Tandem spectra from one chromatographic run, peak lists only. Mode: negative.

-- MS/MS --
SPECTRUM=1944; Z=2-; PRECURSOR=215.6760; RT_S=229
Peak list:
125.872/1.00
126.880/0.08
157.863/0.29
170.870/0.06
194.987/0.04
219.121/0.05

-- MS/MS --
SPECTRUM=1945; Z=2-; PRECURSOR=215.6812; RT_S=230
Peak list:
125.872/1.00
126.880/0.08
157.863/0.29
194.988/0.05

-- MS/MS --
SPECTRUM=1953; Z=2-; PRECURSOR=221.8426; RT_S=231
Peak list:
162.839/0.16
176.837/0.02
186.873/0.01
202.887/0.01
203.832/0.02
204.884/0.01
217.534/0.02
221.843/1.00

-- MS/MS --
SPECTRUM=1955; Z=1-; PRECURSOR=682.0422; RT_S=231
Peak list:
78.958/0.13
92.995/0.05
143.011/0.19
213.014/0.36
219.030/0.17
229.008/0.05
239.011/0.06
453.034/1.00
650.049/0.11
682.042/0.57

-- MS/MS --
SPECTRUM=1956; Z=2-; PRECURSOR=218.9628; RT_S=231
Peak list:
129.866/0.16
160.842/1.00
170.987/0.17
174.990/0.47
175.037/0.10
178.993/0.18
184.876/0.08
190.992/0.14
198.981/0.21
199.000/0.22
201.836/0.24
201.879/0.08
202.886/0.09
215.918/0.51

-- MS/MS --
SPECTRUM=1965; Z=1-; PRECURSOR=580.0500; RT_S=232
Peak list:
54.020/0.01
57.902/0.01
60.926/0.02
136.973/0.01
215.071/0.07
215.098/0.05
245.966/0.01
311.166/0.01
367.035/0.08
491.050/0.02
559.037/0.02
560.044/0.02
580.050/1.00

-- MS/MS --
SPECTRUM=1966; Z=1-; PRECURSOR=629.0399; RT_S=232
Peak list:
64.994/0.01
160.842/0.02
194.133/0.01
215.944/0.02
215.966/0.13
237.259/0.01
609.030/0.02
629.040/1.00

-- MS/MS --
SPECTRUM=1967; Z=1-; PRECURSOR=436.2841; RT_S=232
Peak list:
78.958/0.91
122.001/0.05
140.011/0.53
152.995/0.08
158.846/0.53
196.038/0.78
219.125/0.06
219.151/0.10
239.213/0.04
239.238/0.59
328.015/0.04
375.229/0.09
436.284/1.00

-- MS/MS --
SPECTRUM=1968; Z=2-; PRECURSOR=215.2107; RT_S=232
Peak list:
125.872/1.00
126.880/0.07
128.995/0.04
157.863/0.26
166.992/0.07
182.858/0.07
194.987/0.12
219.135/0.06

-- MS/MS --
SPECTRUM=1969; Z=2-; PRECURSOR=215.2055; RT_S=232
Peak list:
125.872/1.00
126.880/0.06
157.863/0.28
166.993/0.08
182.860/0.07
194.987/0.11
219.124/0.05

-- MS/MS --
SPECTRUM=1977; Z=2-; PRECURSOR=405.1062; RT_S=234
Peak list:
125.872/0.24
126.880/0.68
128.878/0.05
157.863/0.05
162.839/0.03
364.992/0.05
385.004/0.06
405.106/1.00

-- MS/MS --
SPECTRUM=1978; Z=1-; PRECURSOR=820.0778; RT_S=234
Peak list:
70.032/0.15
85.936/0.16
199.183/0.15
217.864/0.20
219.103/0.80
820.080/1.00

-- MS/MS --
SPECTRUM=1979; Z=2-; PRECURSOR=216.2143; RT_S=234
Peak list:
125.872/1.00
126.881/0.08
145.026/0.04
157.863/0.28
172.992/0.10

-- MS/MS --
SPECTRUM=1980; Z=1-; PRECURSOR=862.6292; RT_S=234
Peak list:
213.014/0.26
215.751/1.00
375.876/0.08
435.022/0.13

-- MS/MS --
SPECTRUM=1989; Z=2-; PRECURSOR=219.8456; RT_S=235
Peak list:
129.866/0.02
160.842/0.12
184.876/0.01
201.835/0.01
201.880/0.01
202.887/0.02
219.845/1.00

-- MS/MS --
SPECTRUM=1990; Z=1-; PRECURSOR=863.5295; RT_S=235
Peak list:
74.903/0.24
115.082/0.27
213.015/0.83
218.139/1.00
284.114/0.27
359.190/0.25
435.022/0.44

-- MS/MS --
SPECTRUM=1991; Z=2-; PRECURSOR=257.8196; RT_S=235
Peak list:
219.845/0.46
221.842/1.00

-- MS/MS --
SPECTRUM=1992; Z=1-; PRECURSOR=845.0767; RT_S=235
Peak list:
64.040/0.16
218.188/1.00
575.250/0.17
845.077/0.34

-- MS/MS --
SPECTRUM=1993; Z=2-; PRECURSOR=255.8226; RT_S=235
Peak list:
219.845/1.00

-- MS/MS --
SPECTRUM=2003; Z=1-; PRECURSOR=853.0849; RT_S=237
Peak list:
86.987/0.26
186.881/0.30
219.135/1.00
267.963/0.27
313.081/0.30

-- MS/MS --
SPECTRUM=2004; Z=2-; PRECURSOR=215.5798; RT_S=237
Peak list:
125.872/1.00
126.880/0.08
157.863/0.26
166.992/0.04
194.987/0.06
219.122/0.05

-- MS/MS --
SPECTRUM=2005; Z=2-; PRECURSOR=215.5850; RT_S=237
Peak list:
125.872/1.00
126.880/0.07
157.863/0.27
194.988/0.06

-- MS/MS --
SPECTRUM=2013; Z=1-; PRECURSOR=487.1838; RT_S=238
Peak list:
73.040/0.77
85.040/0.06
173.058/0.11
215.803/0.36
259.107/1.00
288.294/0.07
289.297/0.17
290.299/0.09
426.983/0.04
487.183/0.67

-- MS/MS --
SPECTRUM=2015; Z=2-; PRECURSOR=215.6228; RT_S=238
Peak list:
125.872/1.00
126.880/0.07
157.862/0.26
194.987/0.05

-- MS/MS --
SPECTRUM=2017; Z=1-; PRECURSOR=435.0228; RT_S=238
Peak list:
215.964/0.06
327.005/0.03
347.013/0.03
354.981/0.01
367.015/0.01
374.991/0.01
395.001/0.01
415.020/0.02
435.023/1.00

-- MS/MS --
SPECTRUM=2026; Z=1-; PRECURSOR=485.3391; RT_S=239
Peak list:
78.958/0.05
140.011/0.04
196.038/0.12
288.293/1.00
485.341/0.05

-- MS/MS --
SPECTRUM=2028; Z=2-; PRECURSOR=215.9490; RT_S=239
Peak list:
125.872/1.00
126.880/0.08
157.863/0.27

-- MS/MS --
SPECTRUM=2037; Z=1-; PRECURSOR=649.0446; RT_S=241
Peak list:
213.015/0.03
219.106/0.04
219.131/0.03
347.012/0.02
367.021/0.02
381.804/0.01
387.024/0.02
434.020/0.01
434.345/0.01
434.961/0.02
435.023/0.19
580.052/0.02
629.040/0.03
649.046/1.00

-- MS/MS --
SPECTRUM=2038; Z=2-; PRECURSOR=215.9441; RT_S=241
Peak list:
125.872/1.00
126.881/0.08
157.863/0.28

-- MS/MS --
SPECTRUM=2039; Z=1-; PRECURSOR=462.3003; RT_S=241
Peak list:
60.927/0.16
78.958/0.84
125.872/0.16
126.880/0.16
140.011/0.62
160.841/0.68
162.838/0.12
181.897/0.08
184.876/0.09
196.038/0.66
202.887/0.32
265.255/0.39
403.091/0.38
462.299/1.00

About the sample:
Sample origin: Danio rerio
MS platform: Thermo Q Exactive HF-X Orbitrap
This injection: time: 4 weeks; material: muscle; method: reversed phase C18, positive/negative switching, lipidomics; genotype: wild type; chromatography: Reversed phase; ACQUITY UPLC BEH C18 (100 x 2.1mm,1.7um)
Title: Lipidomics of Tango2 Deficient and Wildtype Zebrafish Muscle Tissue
